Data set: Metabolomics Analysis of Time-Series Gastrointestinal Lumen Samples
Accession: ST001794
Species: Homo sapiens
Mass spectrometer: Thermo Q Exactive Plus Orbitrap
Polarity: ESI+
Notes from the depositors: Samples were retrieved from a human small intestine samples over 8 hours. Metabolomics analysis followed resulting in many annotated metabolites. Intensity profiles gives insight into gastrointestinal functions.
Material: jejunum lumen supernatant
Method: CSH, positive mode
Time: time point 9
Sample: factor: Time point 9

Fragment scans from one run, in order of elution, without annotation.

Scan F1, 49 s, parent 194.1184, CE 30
peak_mz = { 194.1199, 135.0444, 98.0603 };
i = { 100, 40, 5 };

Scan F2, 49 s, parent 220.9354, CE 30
peak_mz = { 90.9770, 95.0492 };
i = { 100, 3 };

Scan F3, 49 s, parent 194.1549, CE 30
peak_mz = { 194.1547, 135.0446, 98.0605 };
i = { 100, 7, 1 };

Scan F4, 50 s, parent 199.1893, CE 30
peak_mz = { 199.1895, 74.0966 };
i = { 100, 1 };

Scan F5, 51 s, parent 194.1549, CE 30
peak_mz = { 194.1547, 135.0446, 98.0603 };
i = { 100, 7, 1 };

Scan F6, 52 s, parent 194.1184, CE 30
peak_mz = { 194.1203, 135.0446, 98.0603 };
i = { 100, 38, 5 };

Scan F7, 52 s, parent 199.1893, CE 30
peak_mz = { 199.1894, 74.0966, 84.0891 };
i = { 100, 1, 1 };

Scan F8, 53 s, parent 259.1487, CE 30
peak_mz = { 197.0594, 211.8457, 232.9018 };
i = { 100, 33, 26 };

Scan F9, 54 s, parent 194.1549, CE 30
peak_mz = { 194.1547, 135.0445, 98.0605 };
i = { 100, 6, 1 };

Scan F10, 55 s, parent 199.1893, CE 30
peak_mz = { 199.1895, 196.7688, 74.0967 };
i = { 100, 1, 1 };

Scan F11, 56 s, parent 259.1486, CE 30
peak_mz = { 201.0470, 203.0400, 188.6501 };
i = { 100, 50, 43 };

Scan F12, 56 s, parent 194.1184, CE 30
peak_mz = { 194.1199, 135.0446, 98.0604 };
i = { 100, 32, 5 };

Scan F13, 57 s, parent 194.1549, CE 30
peak_mz = { 194.1547, 135.0446, 98.0603 };
i = { 100, 6, 1 };

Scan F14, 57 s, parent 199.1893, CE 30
peak_mz = { 199.1894, 74.0967, 196.7614 };
i = { 100, 1, 1 };

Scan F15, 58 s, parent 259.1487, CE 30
peak_mz = { 202.5311, 112.2982, 203.1528, 157.7363 };
i = { 100, 70, 65, 62 };

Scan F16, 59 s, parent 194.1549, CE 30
peak_mz = { 194.1547, 135.0446, 98.0602 };
i = { 100, 7, 1 };

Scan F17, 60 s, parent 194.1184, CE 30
peak_mz = { 194.1203, 135.0444, 98.0603 };
i = { 100, 34, 5 };

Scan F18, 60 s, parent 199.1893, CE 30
peak_mz = { 199.1894, 74.0966, 100.0760, 196.9215 };
i = { 100, 1, 1, 1 };

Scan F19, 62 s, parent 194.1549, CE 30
peak_mz = { 194.1547, 135.0445, 98.0603 };
i = { 100, 6, 1 };

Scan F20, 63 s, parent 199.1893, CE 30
peak_mz = { 199.1895, 196.6313, 74.0967 };
i = { 100, 1, 1 };

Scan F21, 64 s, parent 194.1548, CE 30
peak_mz = { 194.1547, 135.0446, 98.0606 };
i = { 100, 7, 1 };

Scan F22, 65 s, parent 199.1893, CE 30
peak_mz = { 199.1895, 74.0967 };
i = { 100, 1 };

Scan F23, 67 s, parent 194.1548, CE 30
peak_mz = { 194.1546, 135.0445, 98.0600 };
i = { 100, 6, 1 };

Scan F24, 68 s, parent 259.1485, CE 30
peak_mz = { 70.7711, 70.9937 };
i = { 100, 98 };

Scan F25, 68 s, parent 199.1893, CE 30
peak_mz = { 199.1894, 74.0966, 100.0757 };
i = { 100, 1, 1 };

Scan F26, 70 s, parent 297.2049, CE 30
peak_mz = { 297.2048, 102.1276, 150.2591, 91.8754 };
i = { 100, 5, 3, 3 };

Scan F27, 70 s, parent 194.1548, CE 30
peak_mz = { 194.1547, 135.0445, 98.0603 };
i = { 100, 6, 1 };

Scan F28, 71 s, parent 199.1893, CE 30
peak_mz = { 199.1895, 74.0966, 196.9896 };
i = { 100, 1, 1 };

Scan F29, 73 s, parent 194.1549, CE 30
peak_mz = { 194.1547, 135.0445, 98.0603 };
i = { 100, 6, 1 };

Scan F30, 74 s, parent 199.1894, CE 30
peak_mz = { 199.1895, 74.0966, 196.6301 };
i = { 100, 1, 1 };
